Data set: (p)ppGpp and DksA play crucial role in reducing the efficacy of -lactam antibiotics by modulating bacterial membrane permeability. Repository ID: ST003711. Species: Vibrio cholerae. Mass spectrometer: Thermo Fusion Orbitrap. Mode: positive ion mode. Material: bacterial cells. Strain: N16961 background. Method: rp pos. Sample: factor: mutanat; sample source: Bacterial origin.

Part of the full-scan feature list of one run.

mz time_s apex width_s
165.091 24 3.8e4 18
285.191 31 9.3e4 5
146.165 31 3.7e4 7
72.081 33 1.2e6 7
89.108 33 9.7e5 7
132.150 33 7.4e5 9
119.019 33 6.0e5 7
105.003 33 5.2e5 7
84.960 33 3.3e5 7
86.993 33 3.2e5 7
102.970 33 2.8e5 7
101.009 33 2.3e5 5
132.998 33 2.0e5 7
133.035 33 1.6e5 5
148.976 33 1.4e5 5
103.123 33 1.2e5 5
116.986 33 1.2e5 7
147.014 33 1.1e5 5
130.965 33 7.1e4 5
151.009 33 6.7e4 5
123.014 33 4.2e4 5
147.113 34 2.0e5 9
239.198 36 1.4e6 9
297.240 36 3.6e5 9
467.102 36 2.6e5 9
283.224 36 1.9e5 9
155.068 36 1.5e5 9
136.073 36 1.3e5 9
309.204 36 1.0e5 9
161.094 36 7.7e4 9
255.157 36 7.1e4 11
301.141 36 4.1e4 11
175.109 36 4.1e4 12
215.125 36 3.6e4 12
216.923 38 2.1e6 7
206.894 38 8.2e5 5
208.891 38 5.7e5 5
302.255 38 2.3e5 11
393.083 38 1.4e5 9
141.089 38 6.5e4 12
80.948 40 1.8e6 7
82.945 40 6.5e5 7
222.889 40 4.4e4 7
175.119 42 1.5e5 7
142.948 42 6.9e4 9
148.060 43 1.8e6 5
170.042 43 5.0e5 5
259.213 43 3.0e5 5
130.050 43 2.4e5 5
399.144 43 1.9e5 7
98.984 43 1.5e5 9
188.176 43 9.9e4 7
102.055 43 4.7e4 5
84.044 43 3.7e4 9
117.102 47 1.8e5 5
608.089 47 1.3e5 9
391.182 47 8.8e4 5
355.625 47 6.7e4 5
630.071 47 6.1e4 11
315.588 49 7.2e5 5
116.071 49 5.9e5 7
630.168 49 5.8e5 5
235.092 49 2.4e5 7
283.105 49 2.2e5 7
427.095 49 1.5e5 5
490.177 49 8.6e4 5
100.076 49 6.5e4 7
161.092 49 6.1e4 7
145.050 49 4.1e4 9
70.065 49 3.6e4 7
365.106 50 2.0e6 7
131.118 50 1.4e6 7
560.079 50 8.8e5 7
428.037 50 3.9e5 11
348.070 50 3.0e5 7
360.150 50 2.5e5 7
325.113 50 1.6e5 7
381.079 50 1.1e5 7
620.100 50 1.1e5 7
231.613 50 7.1e4 5
127.039 50 6.2e4 7
423.064 50 6.2e4 9
249.108 50 5.4e4 5
427.076 50 4.0e4 7
245.113 50 3.6e4 5
101.003 63 6.3e5 12
157.035 63 5.3e5 9
179.017 63 1.1e5 9
462.220 63 7.0e4 9
240.988 63 6.2e4 9
277.103 63 5.7e4 16
79.021 65 6.5e6 11
231.613 65 6.6e4 9
247.129 65 6.6e4 11
162.974 65 5.9e4 11
118.086 66 6.0e5 9
72.081 66 1.4e5 9
189.123 68 2.6e5 12
136.062 68 7.7e4 9
348.071 70 1.8e6 16
